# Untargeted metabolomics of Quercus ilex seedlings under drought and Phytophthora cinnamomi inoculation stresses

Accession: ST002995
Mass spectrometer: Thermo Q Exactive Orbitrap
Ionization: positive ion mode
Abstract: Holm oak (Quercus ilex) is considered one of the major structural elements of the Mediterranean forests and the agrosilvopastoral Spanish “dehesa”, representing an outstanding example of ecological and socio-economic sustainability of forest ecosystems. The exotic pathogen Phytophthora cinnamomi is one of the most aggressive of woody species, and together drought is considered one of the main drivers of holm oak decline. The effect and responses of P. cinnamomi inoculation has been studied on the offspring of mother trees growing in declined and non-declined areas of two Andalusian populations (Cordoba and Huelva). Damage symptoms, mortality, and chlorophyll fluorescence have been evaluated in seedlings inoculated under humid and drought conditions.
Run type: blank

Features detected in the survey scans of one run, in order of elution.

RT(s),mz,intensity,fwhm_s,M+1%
618,561.3965,1.8e6,3,32
618,556.4411,1.6e6,3,33
618,600.4670,1.1e6,3,27
618,495.3884,3.5e5,2,-
618,269.2471,2.9e5,26,-
618,229.1405,2.8e5,22,-
618,285.2419,2.6e5,3,-
618,164.1278,2.3e5,3,-
618,191.9714,2.2e5,10,-
618,214.9887,2.1e5,3,-
618,649.4488,5.7e5,4,-
618,451.3621,5.1e5,3,-
618,644.4934,4.5e5,4,-
618,210.0064,2.8e5,11,-
618,322.2431,2.7e5,6,-
618,688.5198,2.5e5,1,-
619,605.4226,9.2e5,4,37
619,162.9911,2.4e6,2,-
619,141.0903,2.8e5,4,-
619,693.4751,2.5e5,2,-
619,116.9910,6.8e5,6,-
619,352.2454,5.0e5,3,-
619,306.2998,2.5e5,4,-
619,133.0395,2.4e5,2,-
619,155.0007,2.4e5,2,-
620,323.2188,4.3e5,5,-
620,369.1279,2.5e5,12,-
620,428.8014,6.3e5,6,-
620,298.3463,6.1e5,3,-
620,367.2450,4.0e5,3,-
620,107.0370,2.2e5,3,-
620,482.4045,8.2e5,8,-
620,451.3159,2.7e5,5,-
620,187.0935,2.7e5,4,-
620,223.0935,2.4e5,24,-
621,453.2923,6.0e5,7,-
621,472.8276,4.8e5,6,-
621,295.2626,4.0e5,7,-
621,407.2901,3.1e5,4,-
621,83.0102,3.0e5,17,-
621,403.1907,2.6e5,3,-
621,203.1133,2.3e5,6,-
621,200.9734,2.2e5,4,-
621,301.1229,2.2e5,3,-
621,116.0704,2.1e5,4,-
621,259.0936,2.8e5,10,-
621,349.2132,2.1e5,2,-
621,161.0594,7.2e5,2,-
621,659.5127,2.4e5,3,-
621,185.1062,2.2e5,4,-
621,277.2134,1.6e6,3,15
621,179.0701,1.2e6,2,-
621,284.3308,1.1e6,3,-
621,526.4306,9.8e5,7,34
621,291.1951,8.0e5,2,-
621,614.4829,7.1e5,7,48
621,406.7884,6.8e5,6,-
622,438.3782,7.0e5,8,-
622,702.5352,4.3e5,5,-
622,341.2083,3.8e5,2,-
622,76.0755,2.4e5,3,-
622,307.2240,1.1e6,5,-
622,658.5090,6.9e5,6,-
622,387.2049,6.3e5,2,-
622,576.4154,4.4e5,7,-
622,384.7750,3.8e5,4,-
622,303.2526,3.7e5,2,-
622,285.2419,3.5e5,2,-
622,185.0778,3.0e5,50,-
622,375.2501,2.8e5,2,-
622,427.2448,2.7e5,1,-
622,129.0907,2.6e5,2,-
622,516.8534,2.5e5,4,-
622,250.9919,2.4e5,5,-
622,133.9585,2.3e5,2,-
622,531.3859,1.5e6,7,-
622,409.2662,8.0e5,6,-
622,663.4643,7.8e5,7,43
622,315.1847,6.5e5,2,-
622,450.8142,6.1e5,6,-
622,707.4904,5.9e5,7,-
622,369.3833,5.1e5,2,-
622,494.8407,4.5e5,6,-
622,453.7938,4.0e5,4,-
622,115.0364,2.9e5,5,-
622,237.1092,2.8e5,48,-
622,389.2504,2.6e5,2,-
622,257.1354,2.5e5,4,-
622,155.1063,2.4e5,4,-
623,425.2867,2.4e6,2,26
623,570.4566,8.9e5,7,35
623,431.2788,7.8e5,6,42
623,475.3051,5.2e5,7,-
623,497.3187,3.6e5,5,-
623,289.2733,3.3e5,6,-
623,429.3032,3.0e5,5,-
623,387.2528,6.1e5,6,47
623,751.5166,4.3e5,6,-
623,166.0641,2.5e5,2,-
623,164.1278,2.4e5,3,-
623,619.4381,9.6e5,7,-
623,399.3576,8.0e5,2,-
623,532.3892,5.6e5,7,-
623,371.2184,4.6e5,2,-
623,409.7676,3.6e5,6,-
623,116.9717,3.6e5,53,-
623,486.3779,3.5e5,2,-
623,746.5612,3.0e5,5,-
623,223.1299,2.4e5,2,-
624,421.3396,9.0e5,2,-
624,365.2395,3.0e5,3,-
624,248.9371,2.6e5,4,-
624,560.8703,2.5e5,16,-
624,127.0725,2.2e5,2,-
624,352.3206,9.3e5,3,-
624,336.3255,8.3e5,3,-
624,428.3724,5.2e5,2,-
624,313.2137,4.8e5,2,-
624,153.0519,2.8e5,7,-
624,127.0343,2.8e5,3,-
624,281.2084,2.7e5,3,-
624,160.0453,2.6e5,3,-
624,267.1199,2.4e5,5,-
624,125.0959,2.1e5,3,-
624,292.2842,1.4e6,2,-
624,116.9900,7.7e5,17,-
624,620.4416,3.3e5,5,-
625,332.2790,9.5e5,2,-
625,353.2082,8.0e5,2,-
625,91.0525,3.6e5,1,-
625,235.1691,3.3e5,22,-
625,91.0543,3.2e5,2,-
625,97.0971,2.9e5,2,-
625,336.3102,1.9e6,2,-
625,319.2838,1.5e6,2,-
625,767.4123,4.1e5,2,-
625,140.9955,3.0e5,20,-
625,225.9993,2.9e5,21,-
625,133.9597,2.4e5,9,-
625,104.1068,2.4e5,5,-
625,380.3365,2.0e6,2,-
625,424.3624,1.6e6,2,27
625,468.3887,1.3e6,2,-
625,512.4150,1.0e6,2,-
625,363.3098,9.2e5,2,-
625,556.4408,5.3e5,2,-
625,407.3360,5.1e5,1,-
625,303.2290,4.9e5,20,-
625,600.4671,4.5e5,1,-
625,382.4404,3.7e5,2,-
625,314.9309,3.3e5,4,-
625,486.8665,3.3e5,21,-
625,213.1455,3.3e5,57,-
625,649.4483,3.0e5,2,-
625,285.1671,2.5e5,3,-
626,517.3703,1.4e6,2,29
626,116.9813,8.9e5,16,-
626,561.3964,8.4e5,2,-
626,605.4228,4.8e5,2,-
626,284.2661,2.8e5,5,-
626,133.0291,2.7e5,56,-
626,167.0493,2.6e5,4,-
626,256.2631,2.4e5,3,-
626,170.9573,2.4e5,4,-
626,259.0936,3.0e5,8,-
626,241.1406,2.8e5,2,-
626,109.1009,2.3e5,10,-
626,361.2342,6.2e5,5,-
626,237.1092,2.9e5,7,-
626,289.2733,2.4e5,2,-
627,116.9900,7.4e5,7,-
627,306.2480,7.4e5,46,-
627,377.2284,4.8e5,2,-
627,147.0843,2.1e5,3,-
627,309.2396,1.5e6,3,-
627,267.2290,1.3e6,4,-
627,335.2211,1.0e6,3,-
627,399.2107,8.7e5,2,-
627,269.2471,3.8e5,6,-
627,369.1281,3.0e5,5,-
627,189.0431,2.8e5,5,-
627,270.9101,2.7e5,10,-
627,305.1567,3.2e5,51,-
627,158.9975,2.6e5,3,-
628,295.2241,7.5e5,3,-
628,180.0280,2.5e5,12,-
628,267.1928,2.3e5,3,-
628,385.1776,3.6e5,2,-
628,203.1133,2.8e5,6,-
628,217.0680,2.7e5,8,-
628,106.0403,2.6e5,3,-
628,329.1929,2.1e5,2,-
628,302.2450,2.0e6,2,18
628,280.2631,9.1e5,2,-
628,306.2998,3.9e5,4,-
628,318.1179,3.0e5,4,-
629,169.0466,2.9e5,6,-
629,253.1771,2.8e5,4,-
629,185.0779,2.7e5,5,-
629,155.0007,2.4e5,5,-
